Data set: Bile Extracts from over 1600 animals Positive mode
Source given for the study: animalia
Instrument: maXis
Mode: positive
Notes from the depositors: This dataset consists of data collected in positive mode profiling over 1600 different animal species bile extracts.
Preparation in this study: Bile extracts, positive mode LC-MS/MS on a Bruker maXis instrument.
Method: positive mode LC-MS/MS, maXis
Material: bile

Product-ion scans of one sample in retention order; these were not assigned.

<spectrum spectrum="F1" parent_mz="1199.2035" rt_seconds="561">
<m_z>158.9633 226.9482 1061.2083 1061.2494 1062.2438 1063.2036 1063.2583 1064.2336 1195.3071 1196.2112 1196.3157 1196.9635 1197.2045 1199.2015</m_z>
<i>8.8 9.1 6.9 11.0 24.7 16.1 8.0 10.0 6.9 12.6 7.9 8.2 73.3 100.0</i>
</spectrum>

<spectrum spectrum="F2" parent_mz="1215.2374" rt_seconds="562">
<m_z>200.9516 226.9515 239.1019 241.0938 355.0515 362.9262 429.0765 478.9631 1046.2382 1211.2527 1212.2601 1212.9209 1213.2369 1215.2369</m_z>
<i>2.9 3.7 3.7 3.7 2.9 2.9 4.3 3.6 3.3 12.9 32.0 5.4 100.0 74.4</i>
</spectrum>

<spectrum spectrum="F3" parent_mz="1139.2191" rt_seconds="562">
<m_z>101.0694 135.0251 167.0547 226.9438 239.0892 284.1411 430.9129 1001.2729 1002.2547 1003.2374 1006.2546 1136.2323 1137.2316 1139.2219</m_z>
<i>6.1 5.9 7.5 6.1 5.7 6.5 9.0 6.8 7.8 11.6 6.1 7.9 59.7 100.0</i>
</spectrum>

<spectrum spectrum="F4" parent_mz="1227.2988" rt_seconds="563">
<m_z>123.0775 167.0531 226.9483 239.0950 240.0961 285.0115 355.0646 356.0762 372.0954 1063.2552 1091.2174 1225.1626 1225.3081 1227.3026</m_z>
<i>4.1 7.3 4.7 14.3 7.8 4.8 8.9 5.3 5.3 4.8 5.8 6.0 66.5 100.0</i>
</spectrum>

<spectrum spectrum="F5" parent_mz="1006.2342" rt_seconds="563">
<m_z>158.9641 216.9201 223.0619 226.9452 239.0925 355.0479 357.0611 1002.2820 1003.1719 1003.2567 1004.1370 1004.1782 1004.2548 1006.2319</m_z>
<i>6.4 5.7 8.6 21.7 16.2 6.5 5.5 23.8 18.7 48.4 6.6 11.5 46.2 100.0</i>
</spectrum>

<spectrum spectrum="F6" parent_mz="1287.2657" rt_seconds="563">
<m_z>167.0567 216.9328 225.0395 239.0805 239.0987 283.1391 284.9228 299.0697 300.0638 352.8845 542.0900 1285.1479 1285.2526 1287.2709</m_z>
<i>11.0 7.8 8.1 9.2 8.7 6.9 6.9 7.3 14.0 10.1 8.6 7.0 45.2 100.0</i>
</spectrum>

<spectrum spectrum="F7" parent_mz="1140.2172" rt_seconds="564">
<m_z>239.0994 336.9492 352.8491 357.0816 362.9093 1001.2749 1002.1537 1002.2449 1002.2878 1003.2643 1006.2722 1137.1663 1137.2297 1138.2473</m_z>
<i>11.2 9.2 8.8 8.3 8.1 10.0 8.6 10.1 24.6 12.9 12.6 60.3 77.1 100.0</i>
</spectrum>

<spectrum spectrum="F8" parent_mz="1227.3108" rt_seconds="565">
<m_z>167.0547 226.9518 239.0904 355.0660 356.0735 362.9297 371.1021 429.1024 431.0962 1092.2889 1224.9785 1225.1335 1225.3137 1227.3065</m_z>
<i>3.8 4.0 7.8 7.5 6.9 5.7 5.2 3.8 3.6 4.3 4.5 6.7 53.9 100.0</i>
</spectrum>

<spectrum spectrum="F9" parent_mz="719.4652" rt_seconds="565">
<m_z>184.0718 226.9556 283.1338 284.1348 285.1342 293.2796 324.1645 648.5433 651.3411 651.3878 651.4659 652.4255 652.4779 653.4991</m_z>
<i>4.5 3.1 100.0 17.2 7.6 2.4 3.5 2.5 3.2 3.2 19.5 2.5 8.3 4.1</i>
</spectrum>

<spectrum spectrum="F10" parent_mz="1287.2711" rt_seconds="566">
<m_z>167.0545 225.0402 239.1048 240.0869 491.0372 541.1077 565.0843 1225.2798 1226.3281 1227.2504 1227.3263 1285.0690 1285.2760 1287.2644</m_z>
<i>9.6 8.2 10.4 6.2 5.8 10.0 9.3 11.7 5.5 6.0 6.3 9.7 54.7 100.0</i>
</spectrum>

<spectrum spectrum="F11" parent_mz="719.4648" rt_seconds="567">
<m_z>159.1387 184.0714 244.9757 283.0551 283.1318 284.1381 285.1120 285.1377 311.1277 311.1617 375.2432 651.4730 652.4827 653.4528</m_z>
<i>1.5 2.3 2.2 2.3 100.0 17.3 2.0 3.3 1.4 2.4 1.4 16.3 7.7 2.1</i>
</spectrum>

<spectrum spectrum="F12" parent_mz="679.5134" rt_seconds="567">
<m_z>200.9560 296.1294 296.1589 299.1306 300.2826 311.1621 312.1022 312.1656 313.1126 313.1442 318.9156 383.1264 419.1511 679.5082</m_z>
<i>3.1 1.2 1.6 1.2 1.3 100.0 2.8 13.1 1.2 7.0 1.3 1.5 1.5 26.1</i>
</spectrum>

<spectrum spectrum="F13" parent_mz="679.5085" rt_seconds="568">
<m_z>311.0675 311.1644 312.1668 313.1624 679.5127</m_z>
<i>2.3 100.0 13.2 5.0 20.7</i>
</spectrum>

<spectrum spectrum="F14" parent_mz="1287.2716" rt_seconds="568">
<m_z>239.0956 357.0700 541.1187 729.1467 1225.3090 1226.2200 1226.2969 1227.1794 1227.3113 1227.3628 1228.3000 1229.3186 1285.2769 1287.2572</m_z>
<i>10.8 7.4 25.3 8.6 19.2 7.5 18.8 7.5 16.7 12.7 10.4 12.5 39.5 100.0</i>
</spectrum>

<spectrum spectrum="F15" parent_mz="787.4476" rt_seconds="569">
<m_z>135.1263 158.9716 184.0743 283.0447 283.1344 284.0573 284.1379 285.1211 285.1444 311.1687 369.3525 651.3611 651.4810 652.4676</m_z>
<i>3.0 3.2 4.8 3.2 100.0 2.7 24.8 5.0 6.2 2.6 2.9 3.2 29.1 9.6</i>
</spectrum>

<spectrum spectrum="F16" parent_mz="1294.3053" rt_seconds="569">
<m_z>285.0356 467.1010 541.1187 542.1250 543.1192 615.1404 616.1400 729.1567 730.1580 1225.3154 1226.3105 1227.3109 1228.3027 1291.2488</m_z>
<i>22.9 22.4 100.0 57.3 28.8 42.8 26.4 30.7 27.3 30.5 36.4 40.9 36.4 27.7</i>
</spectrum>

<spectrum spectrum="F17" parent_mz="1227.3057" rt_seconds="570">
<m_z>299.0593 300.0656 301.0561 355.0668 356.0640 357.0696 359.0307 371.1000 372.1019 373.0983 429.0833 1224.9563 1225.3069 1227.3070</m_z>
<i>1.9 1.8 1.7 6.2 3.3 2.5 1.9 4.4 2.5 3.5 1.7 1.7 81.7 100.0</i>
</spectrum>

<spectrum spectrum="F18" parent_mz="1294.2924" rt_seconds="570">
<m_z>285.0383 467.1010 541.1215 542.1163 543.1168 615.1370 616.1414 655.1287 729.1545 730.1564 1225.3044 1226.3102 1227.3148 1228.2970</m_z>
<i>21.4 34.7 100.0 51.5 39.3 28.4 16.8 17.9 33.6 25.8 36.1 43.7 36.0 27.7</i>
</spectrum>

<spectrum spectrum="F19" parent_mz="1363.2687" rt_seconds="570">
<m_z>541.1118 731.1357 1225.1775 1225.3010 1226.3074 1227.1521 1227.3199 1228.3021 1229.3163 1230.2943 1231.2515 1361.1786 1361.2664 1363.2695</m_z>
<i>22.7 10.9 18.7 83.1 82.6 11.0 100.0 75.6 38.3 17.4 13.5 9.4 20.4 38.9</i>
</spectrum>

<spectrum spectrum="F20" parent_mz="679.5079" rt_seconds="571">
<m_z>311.1631 312.1684 313.1630 679.5101</m_z>
<i>100.0 14.1 6.1 23.4</i>
</spectrum>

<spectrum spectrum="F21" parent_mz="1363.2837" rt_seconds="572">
<m_z>467.1008 541.1144 542.1199 729.1495 1225.2928 1226.3096 1227.3096 1228.3047 1229.3092 1230.2113 1230.3423 1361.2214 1361.2893 1363.2854</m_z>
<i>13.6 15.0 12.5 14.6 84.7 99.8 100.0 82.5 56.9 12.9 20.2 14.5 22.8 28.0</i>
</spectrum>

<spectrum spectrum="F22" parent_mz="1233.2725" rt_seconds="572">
<m_z>239.0990 355.0633 1228.0812 1228.3074 1228.8162 1229.0376 1229.3024 1229.9415 1230.0470 1230.2953 1231.0112 1231.2863 1231.4556 1233.2670</m_z>
<i>1.8 1.7 2.7 47.1 1.6 2.4 100.0 1.9 4.0 97.6 3.4 68.7 1.8 18.8</i>
</spectrum>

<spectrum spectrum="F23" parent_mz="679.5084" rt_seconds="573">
<m_z>311.1641 312.1691 313.1647 679.5103</m_z>
<i>100.0 17.2 4.4 21.3</i>
</spectrum>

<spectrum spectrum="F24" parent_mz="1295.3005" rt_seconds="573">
<m_z>467.1010 541.1201 542.1231 543.1215 615.1399 616.1417 617.1379 729.1538 730.1562 1225.3088 1226.3127 1227.3113 1228.3088 1229.3058</m_z>
<i>33.6 100.0 54.3 32.6 34.8 17.1 17.4 35.3 22.5 35.0 40.4 43.9 35.1 17.7</i>
</spectrum>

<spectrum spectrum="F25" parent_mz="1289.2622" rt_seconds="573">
<m_z>467.1017 541.1193 542.1199 615.1422 729.1572 730.1497 1225.3047 1226.3041 1227.3104 1228.3109 1229.3156 1286.2877 1287.2688 1289.2727</m_z>
<i>31.5 100.0 25.2 37.4 27.7 12.3 50.0 39.1 31.9 16.6 11.9 20.2 39.9 33.6</i>
</spectrum>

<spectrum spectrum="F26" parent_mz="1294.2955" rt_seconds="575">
<m_z>467.1014 541.1190 542.1210 543.1221 615.1378 616.1333 729.1544 730.1570 731.1557 1225.3083 1226.3141 1227.3103 1228.3175 1229.3149</m_z>
<i>27.8 100.0 46.5 37.1 27.0 19.9 36.8 24.7 16.4 39.0 38.4 39.0 24.1 19.2</i>
</spectrum>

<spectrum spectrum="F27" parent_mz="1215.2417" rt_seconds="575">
<m_z>167.0539 239.0952 285.0102 299.0574 355.0677 359.0327 371.0562 371.1003 429.0956 445.1158 1211.2645 1212.2587 1213.2517 1215.2413</m_z>
<i>16.3 17.8 18.6 31.0 93.1 35.4 17.9 74.2 57.1 35.5 19.2 43.9 100.0 77.3</i>
</spectrum>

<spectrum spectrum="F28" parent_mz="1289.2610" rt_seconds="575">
<m_z>285.0409 467.1022 541.1216 542.1228 615.1393 729.1539 1225.3098 1226.3120 1227.3120 1228.3051 1229.3093 1286.2841 1287.2570 1289.2627</m_z>
<i>20.2 34.8 100.0 30.7 34.1 35.6 49.9 41.0 32.5 23.4 19.8 19.1 42.1 44.4</i>
</spectrum>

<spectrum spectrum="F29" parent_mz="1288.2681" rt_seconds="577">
<m_z>467.1028 541.0603 541.1194 542.1246 615.1423 729.1589 1225.3198 1226.2974 1227.3145 1228.3118 1229.3198 1285.2772 1286.2756 1288.2578</m_z>
<i>20.0 16.0 100.0 29.1 26.6 27.2 51.9 49.0 44.9 32.0 27.4 20.3 42.0 72.2</i>
</spectrum>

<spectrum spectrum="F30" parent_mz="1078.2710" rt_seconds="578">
<m_z>223.0506 239.0911 299.0465 301.0655 355.0664 356.0668 359.0337 371.1054 372.1021 373.0930 375.0773 429.0886 431.0888 1078.2711</m_z>
<i>2.3 3.1 5.7 2.1 6.3 3.0 2.3 3.9 2.2 2.4 2.6 4.0 2.6 100.0</i>
</spectrum>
